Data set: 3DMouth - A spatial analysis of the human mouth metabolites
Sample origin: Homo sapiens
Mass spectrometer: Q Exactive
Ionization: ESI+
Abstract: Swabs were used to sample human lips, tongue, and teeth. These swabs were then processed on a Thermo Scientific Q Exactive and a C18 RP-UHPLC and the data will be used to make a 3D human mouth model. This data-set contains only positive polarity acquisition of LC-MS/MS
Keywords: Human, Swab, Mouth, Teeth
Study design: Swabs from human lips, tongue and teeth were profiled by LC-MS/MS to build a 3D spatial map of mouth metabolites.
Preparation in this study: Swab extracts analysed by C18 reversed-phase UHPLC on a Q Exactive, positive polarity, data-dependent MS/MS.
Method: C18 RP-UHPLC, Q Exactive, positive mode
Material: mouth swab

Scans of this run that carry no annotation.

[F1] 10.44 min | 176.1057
++++ (70-100%): 135.0791. +++ (30-70%): 176.1057,134.0712,82.0531. ++ (10-30%): 95.0608,136.0856,94.0530. + (0-10%): 153.0894,161.0819,93.0451,136.0740,108.0685,120.0557,122.0714,110.0715,149.0820,137.0819,83.0608,148.0867,109.0765,97.0765,107.0606,109.0399,81.0453,150.1024,108.0564,137.0944,86.0241.

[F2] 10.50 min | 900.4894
++++ (70-100%): 103.0757. ++ (10-30%): 147.1014,89.0602. + (0-10%): 95.0163,91.0578,104.0790,147.0470,133.0858,225.0429,299.0611,87.0445,167.0556,117.0926,359.0339,344.9815,189.0968,447.3546,191.0758.

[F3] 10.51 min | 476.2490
++++ (70-100%): 155.0701,200.2372. +++ (30-70%): 433.2058. ++ (10-30%): 217.1112,434.2162,173.0833,201.2431. + (0-10%): 111.0450,389.1847,156.0753,97.9719,173.0703,259.0459,103.0767,140.8720,90.9780,120.0535,86.0403,103.9290,191.2474.

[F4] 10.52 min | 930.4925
++++ (70-100%): 103.0757. ++ (10-30%): 147.1034,89.0611. + (0-10%): 225.0428,147.0472,104.0790,95.0163,133.0858,91.0577,299.0615,87.0454,117.0923,285.0143,167.0576,195.0530.

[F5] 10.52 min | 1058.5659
++++ (70-100%): 103.0757. ++ (10-30%): 147.1015,89.0602. + (0-10%): 104.0790,133.0858,95.0164,225.0463,147.0491,91.0586,87.0453,117.0926,359.0338,447.3551,299.0660.

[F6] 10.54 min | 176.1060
++++ (70-100%): 135.0791. +++ (30-70%): 176.1057,134.0712,82.0531. ++ (10-30%): 95.0608,136.0860,94.0530. + (0-10%): 93.0451,136.0741,161.0819,108.0685,153.0895,120.0557,122.0714,149.0821,110.0714,83.0609,137.0819,97.0765,109.0767,108.0563,107.0606,148.0866,81.0452,96.0689,109.0398,150.1025,137.0944.

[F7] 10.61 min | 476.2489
++++ (70-100%): 200.2371,155.0723,433.2061. ++ (10-30%): 201.2437,173.0832,217.1095,434.2182,389.1876. + (0-10%): 156.0757,111.0449,90.9781,129.0560,467.6877,241.9526,149.1871,358.2981,101.0606,294.6817,343.8749,125.8580,128.8805.

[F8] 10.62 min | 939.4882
++++ (70-100%): 103.0756. ++ (10-30%): 147.1015,89.0602. + (0-10%): 133.0876,104.0802,95.0163,147.0470,225.0464,91.0577,87.0454,299.0620,117.0925,359.0352,195.0537,447.3554,115.0766,145.0697,167.0572,177.1147.

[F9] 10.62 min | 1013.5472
++++ (70-100%): 103.0756. ++ (10-30%): 147.1014,89.0601. + (0-10%): 133.0859,95.0162,104.0790,147.0490,91.0579,225.0463,87.0446,299.0671,447.3543,227.0251,191.0755,195.0532,167.0577,117.0925,189.0967,177.1145,165.0601.

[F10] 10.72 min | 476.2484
++++ (70-100%): 200.2370,155.0701. +++ (30-70%): 433.2061. ++ (10-30%): 201.2405,217.1106,173.0835,434.2183,111.0452. + (0-10%): 389.1862,156.0751,130.1602,116.1445,90.9778,368.9382.

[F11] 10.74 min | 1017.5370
++++ (70-100%): 103.0757. ++ (10-30%): 147.1014,89.0603. + (0-10%): 95.0165,133.0875,104.0802,147.0489,225.0459,117.0924,91.0586,227.0235,87.0451,167.0570,451.2573.

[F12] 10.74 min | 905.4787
++++ (70-100%): 103.0757. ++ (10-30%): 147.1014. + (0-10%): 89.0611,95.0164,225.0424,104.0802,133.0860,147.0472,91.0587,299.0666,359.0337,167.0578,447.3552,87.0455,117.0925,355.0724,115.0766,227.0244.

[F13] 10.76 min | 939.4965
++++ (70-100%): 103.0757. ++ (10-30%): 147.1015,89.0601. + (0-10%): 225.0460,133.0858,95.0164,104.0803,147.0472,299.0661,91.0586,87.0453,539.3115,195.0515,177.1134.

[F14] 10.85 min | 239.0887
++++ (70-100%): 239.0885. ++ (10-30%): 90.9771. + (0-10%): 200.2403,89.0610,198.2234,97.1020,110.0726.

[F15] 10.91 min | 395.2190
++++ (70-100%): 331.1766,189.0053,349.1951,174.9904. +++ (30-70%): 177.0077,173.0130,130.1590,116.9721,330.8205,332.8203,367.2054,203.0241. ++ (10-30%): 332.1852,191.0242,351.1902,350.1981,313.1717,261.8978,348.8344,187.0284,191.0039,158.9962,368.7974,116.9853,333.1791,145.0170,302.8281,199.0287.

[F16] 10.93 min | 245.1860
++++ (70-100%): 124.0870. +++ (30-70%): 114.0915,245.1856. ++ (10-30%): 235.8950,230.8897,118.9674,240.8739,158.1174. + (0-10%): 198.2213,117.9596,212.8789,234.8997,155.9744,116.9723,236.8960,157.0857,229.8944,115.0950,148.0869,181.0430,135.9699,155.0701,239.8783,83.0496,199.2246,111.0439,159.0482,115.9641.

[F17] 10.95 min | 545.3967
++++ (70-100%): 200.2369. ++ (10-30%): 270.3150,201.2436. + (0-10%): 271.3227.

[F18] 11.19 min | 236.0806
++++ (70-100%): 213.9223. +++ (30-70%): 236.0801,201.9224. ++ (10-30%): 155.0701,203.9383,219.9332,231.9329,183.9144,163.0299. + (0-10%): 214.0886,111.0455,84.9611,173.0833,214.9258,193.1002,131.9755,181.0402,181.0638,113.9644,218.1122,174.0856,228.9115,226.8964,89.0606,156.0752,155.9756,129.0556,101.0609.

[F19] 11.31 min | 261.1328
++++ (70-100%): 155.0702. +++ (30-70%): 261.1328,149.0232,173.0806. ++ (10-30%): 224.9014,237.9086,256.8910,111.0457,84.9610,226.8971,129.0562,156.0757,206.8908,113.9653. + (0-10%): 83.0504,238.8810,228.8934,255.9225,155.9758,217.9038,255.8940,256.8543,127.0765,208.8857,254.8896,131.9755,199.8924,199.9308.

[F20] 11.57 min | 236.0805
++++ (70-100%): 213.9225. ++ (10-30%): 201.9225,203.9384,231.9332,219.9333,155.0704,236.0801,183.9119. + (0-10%): 173.0833,214.9261,185.9308,218.1144,163.0301,193.1002,90.9781,129.0562,174.0864,111.0457,217.1093,87.0451,156.0754,169.9349,175.0868,214.0882.

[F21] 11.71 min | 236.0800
++++ (70-100%): 213.9224. +++ (30-70%): 201.9257. ++ (10-30%): 203.9383,231.9332,219.9329,183.9119,155.0701. + (0-10%): 173.0810,185.9275,218.1131,214.9265,163.0298,193.1002,111.0454,217.1096,174.0854,90.9778,156.0752,101.0610,214.0882,84.9608,219.0514.

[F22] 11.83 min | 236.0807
++++ (70-100%): 213.9224. +++ (30-70%): 201.9225. ++ (10-30%): 203.9382,183.9146,219.9331,236.0801,155.0701,231.9329. + (0-10%): 173.0811,214.9272,185.9304,218.1135,111.0453,214.0893,101.0610,217.1098,90.9777,156.0746,163.0289,174.0854,193.0994,169.9346,84.9610,155.9763.

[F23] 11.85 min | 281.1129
++++ (70-100%): 219.0762. +++ (30-70%): 237.0905,193.0976,107.0704. ++ (10-30%): 89.0610,220.0826,231.9030,259.8982,236.8809,175.0516. + (0-10%): 150.0280,208.8853,241.8872,149.0244,149.0727,147.0565,238.0926,253.8863,235.0219,90.1236,84.9607.

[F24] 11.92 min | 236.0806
++++ (70-100%): 213.9224. +++ (30-70%): 201.9227. ++ (10-30%): 203.9380,155.0702,231.9331,219.9329,236.0801,183.9121,173.0807. + (0-10%): 163.0298,214.9265,111.0453,217.1106,185.9305,218.1137,177.0575,90.9781,101.0610,214.0883,193.0990,181.0396,156.0751,129.0554.

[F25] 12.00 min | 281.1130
++++ (70-100%): 219.0760. +++ (30-70%): 237.0870,107.0707. ++ (10-30%): 89.0611,193.1002,231.9027,220.0831,175.0525. + (0-10%): 149.0243,147.0564,84.9608,259.8979,238.0942,253.8849,254.8918,226.8945,103.9439,85.1029,149.0728,108.0752,193.0027,96.8803,135.8889.
